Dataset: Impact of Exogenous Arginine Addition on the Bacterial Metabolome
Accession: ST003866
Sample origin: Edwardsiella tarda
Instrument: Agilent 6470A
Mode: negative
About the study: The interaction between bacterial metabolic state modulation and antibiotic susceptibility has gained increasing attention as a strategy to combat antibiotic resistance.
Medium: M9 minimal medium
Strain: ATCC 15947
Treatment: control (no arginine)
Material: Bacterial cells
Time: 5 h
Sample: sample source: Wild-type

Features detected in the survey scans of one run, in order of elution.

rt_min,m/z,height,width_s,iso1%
2.61,157.0132,1.8e6,12,6
2.64,420.8404,8.3e5,161,-
2.74,130.0496,8.0e5,10,-
2.75,215.8679,5.2e6,161,-
2.75,275.8792,1.1e6,166,-
2.76,116.9250,1.2e6,4,-
2.81,147.0286,1.5e6,8,-
2.86,187.8726,9.6e5,158,-
2.92,217.8649,3.2e6,161,-
2.97,116.9198,1.2e6,3,-
2.98,198.9355,8.9e5,170,-
3.13,159.0287,7.0e5,20,-
3.36,116.9252,1.1e6,5,8
3.42,282.0839,1.7e6,11,-
3.45,267.0727,1.1e6,14,10
3.63,116.9210,1.0e6,3,-
3.69,261.8918,7.1e5,13,-
3.87,102.0183,8.3e5,10,-
4.06,219.8446,9.2e5,165,-
4.10,116.9198,1.2e6,42,-
4.11,105.0180,3.9e6,113,4
4.11,135.0285,1.0e6,90,-
4.50,165.8933,8.9e5,167,-
4.57,209.8329,1.9e6,158,-
4.57,207.8361,5.9e6,159,-
4.61,267.8475,8.5e5,163,-
4.62,265.8505,1.3e6,163,-
4.67,303.9130,1.1e6,170,-
4.68,112.9979,8.4e5,224,-
4.73,127.0137,5.1e6,307,-
4.73,116.9198,1.5e6,20,-
4.73,145.9224,7.1e5,196,-
4.74,102.9555,1.5e6,152,-
4.74,164.9261,1.1e6,159,-
4.75,221.9462,3.4e6,23,5
4.75,750.2711,9.6e5,4,32
4.77,131.0337,1.5e6,8,-
4.78,158.9774,1.9e6,180,-
4.78,248.9599,1.1e6,25,-
4.79,180.9723,3.4e6,161,-
4.79,112.9865,1.7e6,4,-
4.79,242.9428,1.5e6,37,-
4.82,560.1445,2.8e6,7,48
4.82,736.7042,1.8e6,5,51
4.82,817.7308,1.4e6,7,64
4.82,450.0792,1.0e6,4,45
4.82,461.5931,1.0e6,5,36
4.82,628.5941,8.2e5,4,47
4.83,929.2419,1.2e6,5,65
4.83,1010.2701,8.2e5,6,72
4.83,484.5957,8.2e5,4,40
4.83,655.6769,6.9e5,4,55
4.85,595.6628,1.7e6,5,45
4.85,1272.8716,1.3e6,4,128
4.85,501.5872,1.0e6,4,36
4.86,1121.8101,7.5e5,5,146
4.87,1110.8181,6.1e6,4,98
4.87,1191.8448,3.6e6,4,93
4.87,1161.3600,3.3e6,3,111
4.87,1222.3300,2.2e6,5,100
4.87,620.5965,1.8e6,4,48
4.87,516.1573,1.7e6,4,22
4.87,1303.3566,1.6e6,5,115
4.87,1040.7835,1.3e6,4,102
4.87,1384.3821,9.1e5,4,105
4.87,595.1419,7.9e5,4,-
4.87,863.7087,7.5e5,5,70
4.88,767.2170,3.2e6,5,61
4.88,1141.3039,2.4e6,4,96
4.88,782.6815,2.4e6,5,70
4.88,878.7293,2.1e6,5,76
4.88,707.1951,1.9e6,5,57
4.88,959.7559,1.9e6,4,78
4.88,785.2057,1.8e6,6,63
4.88,797.7030,1.2e6,5,116
4.88,791.7241,7.3e5,5,-
4.88,1033.2999,6.6e5,5,70
4.88,1404.4079,6.6e5,5,-
4.89,790.2197,5.7e6,5,65
4.89,871.2464,2.6e6,5,73
4.89,1060.2762,2.0e6,5,87
4.89,952.2726,1.2e6,5,78
4.89,1322.8807,1.1e6,5,122
4.89,189.0566,9.4e5,5,-
4.89,866.2398,8.0e5,7,64
4.90,979.2501,2.3e6,5,80
4.91,732.2601,5.7e6,4,36
4.91,686.1899,1.7e6,5,51
4.91,626.1684,1.6e6,5,61
4.91,701.6548,1.4e6,4,62
4.91,704.1790,1.0e6,5,58
4.91,719.2640,7.5e5,4,-
4.91,1432.4342,7.2e5,4,120
4.91,707.2633,7.0e5,4,-
4.92,394.1247,4.3e6,4,18
4.92,709.1931,4.1e6,5,64
4.92,1160.8268,4.1e6,4,74
4.92,1079.8001,3.7e6,4,-
4.92,1130.3409,2.8e6,4,98
4.92,1241.8529,2.3e6,4,104
4.92,1027.3017,1.7e6,4,49
4.92,1373.3886,1.6e6,4,49
4.92,1211.8697,1.3e6,4,82
4.92,699.1420,1.0e6,4,31
4.92,490.1933,1.0e6,6,27
4.92,445.5726,7.3e5,5,59
4.93,1049.3148,4.9e6,4,91
4.93,662.2430,3.3e6,4,34
4.93,274.0928,1.8e6,4,-
4.93,641.2187,1.2e6,6,33
4.94,865.2481,9.6e5,4,57
4.95,887.2613,5.6e6,5,79
4.96,545.1496,4.5e6,4,26
4.96,477.1718,2.5e6,4,23
4.96,998.7736,2.3e6,4,64
4.96,917.7469,2.1e6,5,-
4.96,898.2523,1.2e6,4,59
4.96,433.5677,1.1e6,5,42
4.96,669.2140,8.9e5,4,35
4.96,567.1312,8.6e5,4,-
4.96,112.0390,7.3e5,5,-
4.97,725.2076,5.3e6,4,60
4.97,1203.4252,4.1e6,4,115
4.97,522.5979,2.0e6,5,42
4.97,817.2253,1.7e6,4,72
4.97,132.5493,1.2e6,4,-
4.97,736.1986,1.1e6,4,84
4.97,132.4936,1.1e6,4,-
4.97,132.6050,7.3e5,4,-
4.98,679.2582,5.6e6,4,36
4.98,652.2108,1.1e6,4,36
4.98,294.0839,8.0e5,5,-
4.98,713.2039,6.9e5,4,38
4.99,752.2262,4.0e6,3,39
4.99,134.8269,2.2e6,2,-
4.99,567.1525,2.0e6,5,50
4.99,774.2093,7.7e5,2,-
5.00,601.2006,4.3e6,5,28
5.01,1205.9362,9.0e5,5,117
5.01,1475.5292,7.3e5,4,132
5.02,1214.5785,1.9e6,5,-
5.02,1239.8886,1.7e6,5,130
5.02,758.2377,7.2e5,6,41
5.02,563.1022,7.0e5,5,33
5.02,816.6175,6.7e5,7,-
5.03,134.9946,5.5e6,5,-
5.03,303.4848,4.4e6,5,-
5.03,303.3595,4.2e6,5,-
5.03,1232.4105,3.0e6,6,109
5.03,303.6099,2.9e6,5,-
5.03,1215.0186,1.7e6,3,-
5.03,1263.4020,1.7e6,6,122
5.03,303.7349,1.4e6,5,-
5.03,136.1042,1.4e6,6,-
5.03,303.3709,1.4e6,5,-
5.03,303.4960,1.3e6,5,-
5.03,136.0484,1.2e6,6,-
5.03,1213.2279,1.0e6,5,-
5.03,136.1598,9.6e5,6,-
5.03,1215.0768,9.5e5,5,-
5.03,1219.4364,9.0e5,4,-
5.03,303.6214,8.4e5,6,-
5.03,245.1134,7.0e5,5,-
5.03,1243.9146,6.4e5,6,-
5.04,1213.6889,2.6e6,5,104
5.04,590.7704,9.6e5,5,59
5.05,314.1351,7.0e5,4,-
5.06,1235.4199,4.9e6,7,112
5.06,1213.5740,2.0e6,2,-
5.06,164.0704,1.8e6,4,-
5.06,1227.9316,9.2e5,5,63
5.06,815.9522,9.2e5,6,125
5.06,1243.4020,7.4e5,7,-
5.07,179.0339,3.0e6,9,11
5.07,1496.0469,2.7e6,4,147
5.07,1227.4368,1.3e6,5,42
5.07,997.0272,1.1e6,4,164
5.07,1269.4115,9.0e5,4,88
5.08,942.3582,9.7e5,4,40
5.08,920.8750,8.9e5,4,-
5.08,698.7740,8.3e5,4,77
5.08,424.1100,7.8e5,5,23
5.08,540.5966,6.5e5,5,-
5.09,717.2950,4.8e6,4,31
5.09,336.0945,1.9e6,8,11
5.09,597.2332,7.0e5,4,41
5.09,535.0837,6.8e5,15,-
5.10,376.0869,9.0e5,5,-
5.11,1011.0320,4.4e6,5,147
5.11,616.1744,2.9e6,4,29
5.11,551.1627,2.6e6,5,25
5.11,172.0241,2.1e6,5,-
5.11,392.1458,2.0e6,4,23
5.11,110.0234,1.4e6,5,-
5.11,712.2955,9.2e5,4,39
5.11,437.1786,7.7e5,5,23
5.11,382.0998,6.8e5,4,-
5.12,357.0888,5.1e6,5,13
5.12,479.1778,2.9e6,4,25
5.12,824.4289,1.8e6,4,40
5.12,1018.3587,8.2e5,5,148
5.12,324.0943,6.5e5,5,-
5.13,131.0337,3.0e6,4,-
5.13,153.0183,6.4e5,4,-
5.14,234.0437,7.3e5,4,-
5.15,164.9262,6.6e5,15,-
5.16,264.0736,7.6e5,4,-
5.17,505.1089,2.5e6,5,21
5.17,368.1209,2.2e6,4,15
5.17,269.0778,1.7e6,5,11
5.17,450.1627,1.0e6,4,-
5.17,731.1678,8.0e5,6,26
5.17,979.4767,7.5e5,4,55
5.18,750.1354,3.5e6,5,31
5.18,464.2776,2.0e6,19,24
5.18,401.2038,1.7e6,4,15
5.18,204.0520,1.1e6,9,-
5.19,784.1514,3.1e6,5,37
5.19,677.2532,2.8e6,4,31
5.19,281.0252,1.6e6,5,-
5.19,737.3125,1.0e6,4,38
5.19,716.3232,8.8e5,4,-
5.19,671.3437,7.6e5,4,66
5.20,635.2803,5.5e6,4,57
5.20,474.1727,4.0e6,4,18
5.20,803.3961,2.0e6,4,42
5.20,588.2637,1.1e6,4,-
5.20,646.2709,7.8e5,4,70
5.20,389.0513,6.6e5,4,-
5.21,293.1506,1.4e6,5,20
5.21,234.0628,6.8e5,5,-
5.22,161.0446,3.0e6,6,-
5.22,229.0325,1.1e6,6,-
5.22,679.8220,7.8e5,4,70
5.23,518.2619,2.3e6,4,32
5.23,408.1774,1.3e6,4,16
5.23,236.0785,1.2e6,4,-
5.24,875.3921,1.4e6,4,46
5.24,304.1512,6.4e5,4,-
5.25,151.0391,2.7e6,4,-
5.25,411.1269,1.4e6,4,-
5.25,606.3265,8.0e5,4,-
5.25,636.8090,7.6e5,4,58
5.25,291.0986,6.8e5,4,-
5.26,415.5345,3.9e6,5,32
5.26,832.0781,1.4e6,6,31
5.26,376.1874,1.1e6,5,-
5.26,780.4379,9.7e5,5,42
5.26,638.2846,8.0e5,5,40
5.26,465.1985,7.0e5,5,-
5.27,368.1210,4.0e6,4,16
5.27,659.3010,1.3e6,5,-
5.27,826.3370,1.1e6,5,43
5.28,804.3551,4.5e6,5,38
5.28,176.0378,3.8e6,4,-
5.28,249.0377,1.2e6,4,-
5.28,598.1607,8.6e5,6,-
5.28,780.3424,6.4e5,4,-
5.29,271.0698,3.8e6,4,13
5.29,642.3585,2.3e6,4,34
5.29,167.0315,1.3e6,4,-
5.29,431.0118,8.2e5,15,-
5.29,710.8831,8.2e5,5,80
5.29,295.0907,7.4e5,4,-
5.29,339.0569,6.8e5,2,-
5.30,617.3306,5.4e6,4,33
5.30,757.3858,3.0e6,4,33
5.30,861.0317,1.7e6,13,34
5.30,1083.4663,1.2e6,4,62
5.30,678.8105,1.0e6,4,58
5.30,639.3131,9.6e5,4,-
5.30,541.2285,9.2e5,4,67
5.30,957.4421,9.0e5,4,96
5.30,183.1129,8.3e5,4,-
5.31,687.3685,5.9e6,4,31
5.31,487.1149,4.3e6,5,17
5.31,693.3100,2.0e6,4,47
5.31,572.5687,1.4e6,5,35
5.31,403.1615,1.4e6,4,-
5.31,925.3967,1.3e6,5,43
5.31,825.4500,1.2e6,4,40
5.31,134.8934,1.2e6,32,-
5.31,781.0652,1.2e6,15,-
5.31,700.3637,1.1e6,3,-
5.31,252.9939,1.0e6,28,-
5.31,769.3171,9.8e5,4,-
5.31,823.9128,9.1e5,4,89
5.31,487.2389,8.8e5,4,-
5.31,827.4168,8.2e5,4,-
5.31,453.0819,7.5e5,8,-
5.31,709.3518,6.9e5,3,-
5.31,771.8840,6.9e5,4,99
5.31,788.3438,6.4e5,3,-
5.32,455.0971,2.0e6,5,-
5.32,682.3053,1.4e6,4,41
5.32,687.2966,1.4e6,4,-
5.32,723.2961,1.2e6,4,-
5.33,821.1895,4.0e6,4,36
5.33,457.0572,3.1e6,5,16
5.33,379.0701,3.1e6,5,13
5.33,747.4045,1.9e6,4,42
5.33,143.0337,1.8e6,6,-
5.33,100.0254,1.2e6,4,-
5.33,400.1276,1.1e6,4,-
5.33,525.3395,9.8e5,4,-
5.33,751.5737,8.8e5,6,58
5.33,900.3766,6.7e5,3,-
5.34,452.0099,3.4e6,5,17
5.34,609.2527,3.3e6,4,28
5.34,498.0155,3.2e6,5,-
5.34,499.0243,3.0e6,5,23
5.34,650.3158,2.9e6,4,33
5.34,544.0218,2.5e6,4,21
5.34,535.0743,1.9e6,5,23
5.34,721.2780,1.6e6,4,30
5.34,489.0677,1.6e6,5,-
5.34,447.0568,1.5e6,5,-
5.34,519.9984,1.3e6,5,-
5.34,356.0802,1.3e6,4,-
5.34,529.0565,1.2e6,4,-
5.34,249.0190,1.2e6,23,-
5.34,843.1717,8.7e5,3,-
5.34,549.2670,8.5e5,5,-
5.34,843.4223,7.2e5,5,-
5.34,436.2544,7.0e5,20,-
5.34,630.0644,6.8e5,4,-
5.34,323.1003,6.7e5,5,-
5.34,306.0747,6.5e5,5,-
5.35,401.4947,2.8e6,5,-
5.35,396.7255,2.7e6,5,-
5.35,176.9970,2.5e6,26,-
5.35,408.1767,1.7e6,5,-
5.35,609.2238,1.3e6,4,51
5.35,774.3631,1.1e6,4,-
5.35,557.0565,1.1e6,5,-
5.35,222.9828,1.1e6,17,-
5.35,629.3508,1.0e6,4,-
5.35,586.3200,7.3e5,5,-
5.35,166.9951,7.0e5,19,-
5.35,643.3419,6.8e5,4,-
5.35,507.2196,6.6e5,4,-
5.36,624.4091,2.9e6,4,35
5.36,425.1423,1.3e6,4,-
5.36,235.0034,1.3e6,21,-
5.36,691.2691,1.2e6,4,-
5.36,461.2394,1.1e6,4,-
5.36,1017.5367,1.0e6,4,108
5.36,311.0887,8.8e5,4,-
5.36,471.1475,8.0e5,4,-
5.36,1048.0589,6.6e5,4,-
5.37,134.0460,3.8e6,5,-
5.37,483.6189,1.5e6,4,38
5.37,531.2606,1.4e6,2,29
5.37,390.2034,1.2e6,4,-
5.37,655.3781,9.2e5,3,-
5.37,755.4011,7.0e5,4,-
5.37,337.1034,6.5e5,3,-
5.38,138.0548,3.6e6,4,-
5.38,495.6244,3.0e6,5,50
5.38,624.3367,2.0e6,4,34
5.38,182.0450,1.3e6,4,-
5.38,252.0873,8.4e5,4,-
5.39,770.3339,2.7e6,4,34
5.39,118.9913,2.0e6,18,-
5.39,544.2616,1.2e6,4,-
5.39,117.0544,1.2e6,6,-
5.39,671.3262,1.0e6,4,-
5.39,678.3465,9.7e5,4,-
5.39,199.0018,8.3e5,32,-
5.39,362.9519,8.0e5,4,-
5.39,203.0918,7.1e5,4,-
5.39,110.0234,6.5e5,4,-
5.40,209.0034,4.3e6,23,-
5.40,277.1225,3.5e6,4,-
5.40,162.9814,3.4e6,17,-
5.40,302.9840,3.1e6,6,22
5.40,136.0392,1.1e6,8,-
5.40,371.2296,1.0e6,4,-
5.40,313.0995,9.7e5,4,-
5.40,1012.0379,9.0e5,4,122
5.40,120.9894,7.8e5,37,-
5.41,381.0890,1.4e6,5,-
5.41,314.2085,8.4e5,5,-
5.41,225.8967,7.5e5,43,-
5.41,204.9922,7.3e5,25,-
5.42,255.0886,4.0e6,5,15
5.42,207.9305,3.7e6,45,-
5.42,375.1308,3.0e6,4,19
5.42,421.1364,2.4e6,4,21
5.42,628.2591,2.3e6,4,31
5.42,548.2726,1.8e6,4,-
5.42,512.2723,1.3e6,5,-
5.42,767.8651,8.7e5,3,87
5.42,172.0970,8.5e5,4,-
5.42,285.9082,8.1e5,34,-
5.42,573.2686,6.6e5,4,-
5.43,592.2627,4.5e6,4,32
5.43,583.3099,3.2e6,5,32
5.43,499.1236,3.1e6,5,22
5.43,518.2619,2.6e6,4,27
